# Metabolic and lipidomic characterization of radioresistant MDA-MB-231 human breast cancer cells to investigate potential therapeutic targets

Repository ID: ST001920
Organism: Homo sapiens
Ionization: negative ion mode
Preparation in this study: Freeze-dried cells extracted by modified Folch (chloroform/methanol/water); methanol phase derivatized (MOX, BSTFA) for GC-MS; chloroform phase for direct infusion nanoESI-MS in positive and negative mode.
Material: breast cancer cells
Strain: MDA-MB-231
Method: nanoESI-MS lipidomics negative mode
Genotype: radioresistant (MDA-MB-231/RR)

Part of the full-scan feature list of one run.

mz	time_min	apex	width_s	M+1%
809.2	0.87	4.5e3	4	-
863.6	0.87	4.4e3	5	50
551.1	0.87	3.6e3	10	-
722.5	0.87	3.1e3	6	-
835.5	0.87	3.0e3	2	-
579.9	0.87	4.7e3	3	-
630.6	0.87	4.0e3	17	-
764.5	0.87	4.0e3	1	-
580.9	0.87	3.8e3	1	-
1063.9	0.87	3.4e3	3	-
1064.6	0.87	3.3e3	7	-
626.4	0.87	3.2e3	5	-
1042.4	0.87	3.0e3	12	-
886.6	0.87	6.8e3	7	84
536.3	0.87	5.4e3	2	-
539.4	0.87	3.8e3	1	-
540.1	0.87	3.4e3	8	-
762.8	0.87	3.2e3	1	-
656.3	0.87	2.9e3	2	-
606.9	0.87	7.0e3	10	-
775.5	0.87	4.0e3	8	-
589.6	0.87	3.1e3	3	-
742.6	0.87	3.0e3	6	-
586.1	0.87	7.9e3	10	-
558.8	0.87	7.7e3	11	-
785.0	0.87	6.0e3	6	-
614.2	0.87	4.9e3	3	-
831.3	0.87	4.6e3	2	-
598.1	0.87	4.6e3	5	-
835.6	0.87	4.4e3	3	-
805.8	0.87	3.9e3	7	-
834.6	0.87	3.5e3	2	-
622.2	0.87	3.5e3	5	-
773.5	0.87	3.2e3	4	-
745.5	0.87	3.0e3	7	-
666.2	0.88	6.0e3	4	-
607.1	0.88	5.6e3	4	-
818.4	0.88	5.4e3	3	-
596.2	0.88	7.8e3	4	-
718.6	0.88	6.0e3	6	-
